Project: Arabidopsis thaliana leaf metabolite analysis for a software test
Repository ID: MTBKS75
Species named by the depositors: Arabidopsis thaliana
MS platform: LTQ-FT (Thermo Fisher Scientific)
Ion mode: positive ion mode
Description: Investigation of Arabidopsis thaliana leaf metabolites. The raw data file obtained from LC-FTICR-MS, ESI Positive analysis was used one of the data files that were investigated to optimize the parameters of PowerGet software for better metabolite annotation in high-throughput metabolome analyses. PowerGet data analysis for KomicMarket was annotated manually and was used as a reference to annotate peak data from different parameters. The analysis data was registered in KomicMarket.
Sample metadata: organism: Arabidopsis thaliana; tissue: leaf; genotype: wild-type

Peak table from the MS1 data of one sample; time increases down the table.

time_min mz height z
18.60 202.114 2.9e4 -
18.60 254.104 1.9e4 -
18.64 266.233 6.5e4 -
18.64 358.153 3.1e4 -
18.64 378.025 1.9e4 -
18.64 409.189 1.6e4 -
18.67 570.218 6.1e4 1
18.67 757.218 4.2e4 -
18.71 570.209 1.5e4 -
18.78 379.038 2.6e4 -
18.78 224.186 2.6e4 -
18.81 376.028 2.3e4 -
18.88 340.160 5.8e4 -
18.88 575.174 2.1e4 -
18.88 340.157 1.9e4 -
18.88 294.264 1.6e4 -
18.98 377.042 3.7e4 -
18.98 398.198 2.5e4 -
19.01 381.176 4.0e4 -
19.01 403.158 2.9e4 -
19.01 487.193 2.5e4 -
19.04 387.201 2.6e4 -
19.04 381.036 1.3e4 -
19.08 298.186 5.6e4 -
19.08 379.038 2.5e4 -
19.11 810.397 1.4e4 -
19.15 443.298 2.5e4 -
19.15 815.334 2.1e4 -
19.15 610.274 1.4e4 -
19.18 844.287 2.5e4 -
19.22 404.228 1.8e4 -
19.28 880.361 2.0e4 -
19.28 716.240 1.3e4 -
19.31 741.224 7.9e4 1
19.31 617.137 3.3e4 -
19.31 224.186 2.6e4 -
19.31 198.185 1.6e4 -
19.31 741.208 1.3e4 -
19.34 799.295 2.2e4 1
19.37 266.233 7.6e4 1
19.37 799.322 4.1e4 1
19.40 222.071 3.1e4 -
19.40 305.123 2.5e4 -
19.40 341.133 2.2e4 -
19.40 170.080 1.4e4 -
19.43 345.116 9.7e4 -
19.43 645.260 7.7e4 1
19.43 662.275 5.6e4 1
19.43 683.207 4.1e4 -
19.43 1005.334 2.6e4 -
19.43 667.230 2.4e4 -
19.43 645.249 2.3e4 -
19.43 689.225 1.5e4 -
19.43 345.107 1.5e4 -
19.43 612.208 1.4e4 -
19.46 961.393 5.8e4 1
19.46 663.261 2.1e4 -
19.46 294.264 1.3e4 -
19.49 610.284 4.2e4 -
19.56 402.212 1.6e4 -
19.56 840.344 1.4e4 -
19.59 469.354 2.1e4 1
19.59 496.106 1.6e4 -
19.59 513.132 1.4e4 -
19.63 236.184 3.2e4 -
19.70 540.244 8.9e4 -
19.70 540.237 2.9e4 -
19.73 609.255 1.2e4 -
19.77 266.233 6.2e4 -
19.77 218.102 3.0e4 -
19.80 402.140 3.4e4 -
19.80 354.118 2.4e4 -
19.80 271.188 1.7e4 -
19.90 783.309 9.2e4 1
19.90 352.160 5.7e4 -
19.90 698.193 2.8e4 -
19.90 783.292 2.4e4 -
19.90 352.157 1.4e4 -
19.90 198.185 1.4e4 -
19.90 344.098 1.3e4 -
19.93 1124.652 1.4e4 -
19.93 428.164 1.3e4 -
20.04 512.206 5.9e4 -
20.14 412.218 4.6e4 -
20.17 492.244 2.3e4 -
20.21 321.145 1.7e4 -
20.28 538.229 9.5e4 -
20.28 719.292 2.1e4 -
20.28 387.200 1.7e4 -
20.28 198.185 1.6e4 -
20.32 490.229 9.1e4 -
20.32 380.032 5.0e4 -
20.32 741.273 3.8e4 1
20.32 404.155 3.4e4 -
20.32 736.303 3.2e4 1
20.32 1124.682 2.9e4 -
20.32 490.222 2.8e4 -
20.32 495.184 2.8e4 -
20.32 734.302 2.3e4 -
20.36 523.218 3.1e4 -
20.39 545.200 1.0e5 -
20.39 545.191 2.9e4 -
20.39 540.254 1.8e4 -
20.42 266.233 6.1e4 1
20.42 377.042 4.0e4 -
20.46 932.392 2.5e4 -
20.46 224.186 2.2e4 -
20.50 809.324 5.7e4 1
20.50 601.153 3.6e4 -
20.50 809.308 1.3e4 -
20.53 266.233 6.5e4 -
20.53 1157.302 5.0e4 -
20.53 289.586 3.7e4 -
20.53 387.201 2.3e4 -
20.53 294.264 2.1e4 -
20.53 855.331 1.4e4 -
20.57 404.228 9.9e4 -
20.57 395.191 7.4e4 -
20.57 412.214 4.2e4 -
20.57 417.173 3.7e4 -
20.57 409.184 3.0e4 -
20.57 484.203 2.6e4 -
20.57 404.224 2.4e4 -
20.57 412.206 2.2e4 -
20.60 668.219 9.7e4 1
20.60 360.165 3.9e4 -
20.60 459.129 1.6e4 -
20.60 673.174 1.5e4 -
20.60 668.206 1.5e4 -
20.60 381.036 1.3e4 -
20.67 492.244 4.0e4 -
20.71 379.039 2.5e4 -
20.74 374.142 4.2e4 -
20.77 864.294 1.7e4 -
20.83 224.186 2.2e4 -
20.87 609.270 4.4e4 -
20.87 469.354 2.3e4 -
20.94 500.177 2.2e4 -
20.94 494.224 1.7e4 -
20.97 517.203 6.5e4 1
20.97 490.229 5.7e4 -
20.97 552.200 5.3e4 -
20.97 377.042 3.4e4 -
20.97 249.206 2.1e4 -
20.97 473.202 2.0e4 -
20.97 517.196 1.9e4 -
20.97 612.209 1.5e4 -
20.97 490.222 1.4e4 -
21.00 557.163 3.2e4 -
21.00 469.182 2.8e4 -
21.00 554.179 1.6e4 -
21.00 1118.692 1.2e4 -
21.04 559.308 1.3e4 -
21.07 436.182 6.6e4 -
21.07 441.137 5.5e4 -
21.07 441.135 2.0e4 -
21.09 554.187 4.6e4 -
21.09 573.262 4.1e4 1
21.09 436.178 1.7e4 -
21.09 721.253 1.6e4 -
21.12 384.187 2.1e4 -
21.12 720.236 1.2e4 -
21.15 700.412 1.9e4 -
21.19 720.250 4.4e4 -
21.19 793.293 4.2e4 -
21.19 810.319 2.7e4 -
21.19 811.418 2.0e4 -
21.22 748.281 1.6e4 -
21.22 725.205 1.4e4 -
21.26 698.193 2.4e4 -
21.26 224.186 2.0e4 -
21.26 810.899 1.2e4 -
21.33 164.020 1.5e4 -
21.33 611.288 1.2e4 -
21.40 426.158 2.7e4 -
21.40 371.206 2.2e4 -
21.40 591.102 1.3e4 -
21.40 388.233 1.2e4 -
21.43 538.228 1.6e4 -
21.46 598.250 8.5e4 -
21.46 524.177 8.1e4 1
21.46 598.240 2.3e4 -
21.46 603.205 2.1e4 -
21.46 489.140 1.8e4 -
21.46 524.169 1.8e4 -
21.46 249.206 1.6e4 -
21.50 747.324 8.4e4 -
21.50 426.161 6.9e4 1
21.50 529.132 3.0e4 1
21.50 781.329 2.6e4 -
21.50 469.354 2.0e4 1
21.53 559.203 6.2e4 -
21.53 581.185 3.7e4 -
21.53 576.220 2.6e4 -
21.53 559.194 2.5e4 -
21.53 431.116 2.0e4 -
21.53 894.304 1.7e4 -
21.53 520.203 1.5e4 -
21.57 379.039 2.7e4 -
21.57 426.231 1.4e4 -
21.60 224.186 2.1e4 -
21.64 1123.679 4.6e4 -
21.64 829.267 2.9e4 -
21.64 351.155 2.8e4 -
21.64 294.264 1.3e4 -
21.64 1125.685 1.3e4 -
21.67 426.233 3.3e4 -
21.67 481.134 2.5e4 -
21.67 409.182 1.7e4 -
21.67 810.397 1.4e4 -
21.67 324.125 1.3e4 -
21.70 306.097 8.8e4 -
21.70 633.169 4.9e4 1
21.70 628.203 4.1e4 -
21.70 404.228 3.8e4 -
21.70 328.079 3.0e4 -
21.70 914.371 2.9e4 1
21.70 271.188 1.4e4 -
21.70 1123.648 1.4e4 -
21.70 409.207 1.3e4 -
21.70 404.224 1.2e4 -
21.73 266.233 6.6e4 -
21.73 502.192 3.2e4 -
21.76 503.174 2.5e4 -
21.80 635.260 5.8e4 1
21.80 657.253 3.2e4 -
21.80 371.207 2.8e4 -
21.80 783.292 2.2e4 -
21.83 823.340 7.0e4 1
21.83 652.298 3.8e4 1
21.83 750.260 2.7e4 -
21.83 554.354 1.9e4 -
21.83 559.309 1.6e4 -
21.87 249.206 1.8e4 -
21.91 490.229 5.9e4 -
21.91 529.132 1.7e4 -
21.95 778.293 1.9e4 -
21.95 490.222 1.4e4 -
21.99 559.194 3.3e4 -
21.99 576.205 1.6e4 -
21.99 637.277 1.3e4 -
22.03 559.203 9.3e4 1
22.03 388.233 7.1e4 -
22.03 581.184 4.8e4 -
22.03 576.220 4.0e4 -
22.03 855.330 3.2e4 -
22.03 524.169 2.4e4 -
22.07 524.177 9.9e4 1
22.07 353.132 2.4e4 -
22.07 916.310 2.4e4 -
22.07 524.157 1.5e4 -
22.11 864.257 3.1e4 -
22.11 336.108 3.0e4 -
22.11 617.261 2.1e4 -
22.11 198.185 1.4e4 -
22.14 700.642 4.0e4 -
22.14 530.101 3.5e4 -
22.14 498.212 2.8e4 -
22.14 235.177 2.1e4 -
22.14 693.214 2.0e4 -
22.18 481.192 5.5e4 1
22.18 838.299 5.4e4 1
22.18 1040.723 4.8e4 -
22.18 1378.295 3.6e4 1
22.18 1041.226 2.6e4 -
22.18 1021.222 2.3e4 -
22.18 1383.249 2.2e4 -
22.18 949.340 1.4e4 -
22.18 481.186 1.3e4 -
22.18 1044.152 1.3e4 -
22.22 870.181 9.9e4 2
22.22 519.139 5.0e4 2
22.22 1399.274 4.2e4 -
22.22 349.086 2.2e4 -
22.22 870.160 2.1e4 2
22.22 1040.697 1.4e4 2
22.22 381.036 1.3e4 -
22.25 1021.248 9.1e4 1
22.25 700.140 5.7e4 -
22.25 681.154 4.6e4 1
22.25 349.599 3.2e4 -
22.25 519.132 2.9e4 -
22.25 225.076 2.8e4 -
22.25 349.105 1.6e4 -
22.25 358.097 1.4e4 -
22.25 704.116 1.3e4 -
22.29 388.156 4.8e4 -
22.29 341.084 4.0e4 -
22.29 519.117 3.7e4 -
22.29 728.226 2.5e4 -
22.29 1361.329 2.5e4 -
22.29 1378.854 2.3e4 -
22.29 527.103 2.3e4 -
22.29 379.039 2.3e4 -
22.29 733.196 1.6e4 -
22.29 949.298 1.4e4 -
22.29 696.178 1.3e4 -
22.29 519.110 1.2e4 -
22.33 349.097 9.2e4 2
22.33 1043.204 6.4e4 1
22.33 1040.224 4.4e4 -
22.33 207.065 3.5e4 -
22.33 349.088 3.0e4 -
22.33 1043.152 2.6e4 -
22.33 179.057 2.5e4 -
22.33 1400.276 2.5e4 -
22.33 519.147 1.7e4 -
22.36 703.135 9.4e4 1
22.36 1059.195 8.3e4 1
22.36 662.282 7.8e4 -
22.36 949.362 6.0e4 1
22.36 358.121 2.5e4 -
22.36 701.144 1.9e4 -
22.36 1059.166 1.8e4 -
22.36 700.127 1.6e4 -
22.40 719.114 8.1e4 1
22.40 363.065 2.6e4 -
22.40 224.186 2.4e4 -
22.40 719.100 1.8e4 -
22.43 465.096 4.2e4 -
22.43 466.066 1.7e4 -
22.47 379.039 2.7e4 -
22.50 236.184 3.6e4 -
22.50 750.261 3.0e4 1
22.50 502.171 1.7e4 -
22.57 580.224 1.7e4 -
22.61 576.229 5.7e4 -
22.61 559.202 2.5e4 -
22.64 810.356 7.0e4 1
22.64 380.032 5.4e4 -
22.64 815.311 4.4e4 -
22.64 793.313 4.0e4 -
22.64 1119.727 2.8e4 -
22.64 793.286 2.5e4 1
22.64 823.340 1.6e4 -
22.64 576.220 1.4e4 -
22.67 406.207 5.0e4 -
22.67 584.198 3.2e4 -
22.70 606.203 3.9e4 -
22.70 379.039 2.7e4 1
22.74 266.233 5.5e4 -
22.74 460.145 1.5e4 -
22.74 470.357 1.3e4 -
22.81 777.334 3.9e4 1
22.81 764.311 2.1e4 -
22.81 633.255 2.1e4 -
22.84 422.088 4.5e4 -
22.84 249.206 1.6e4 -
22.84 427.042 1.5e4 -
22.88 502.171 2.0e4 -
22.88 474.231 1.7e4 -
22.91 634.249 1.8e4 -
22.94 457.207 7.5e4 -
22.94 559.142 3.5e4 -
22.94 457.203 2.2e4 -
22.94 479.189 1.9e4 -
22.94 559.134 1.4e4 -
22.94 487.124 1.4e4 -
22.98 568.297 4.8e4 -
22.98 554.187 4.5e4 1
22.98 551.270 2.0e4 -
22.98 554.179 1.5e4 -
23.01 538.359 3.6e4 -
23.01 543.314 2.4e4 -
23.01 521.332 2.1e4 -
23.05 377.042 3.6e4 -
23.08 198.185 1.3e4 -
23.19 469.354 2.6e4 1
23.19 540.375 1.3e4 -
23.24 603.272 6.5e4 1
23.24 793.329 2.0e4 -
23.24 545.330 1.4e4 -
23.28 512.234 6.0e4 1
23.28 617.261 4.6e4 1
23.28 495.208 2.6e4 -
23.28 554.187 2.2e4 -
23.28 512.227 1.7e4 -
23.28 249.206 1.7e4 -
23.28 617.250 1.3e4 -
23.31 649.287 3.2e4 -
23.31 811.339 2.4e4 -
23.31 649.275 1.3e4 -
23.35 640.318 6.4e4 -
23.35 517.189 1.6e4 -
23.38 479.189 5.4e4 -
23.38 610.213 4.6e4 -
23.41 474.228 5.2e4 -
23.41 457.202 3.6e4 -
23.41 236.184 3.5e4 -
23.41 474.218 2.2e4 -
23.45 758.380 6.4e4 -
23.45 355.061 2.1e4 -
23.48 178.033 1.8e4 -
23.48 810.397 1.7e4 1
23.55 779.314 4.9e4 -
23.59 474.158 2.8e4 -
23.59 495.150 2.3e4 -
23.59 543.312 1.5e4 -
23.62 266.233 5.0e4 -
23.62 271.188 1.7e4 -
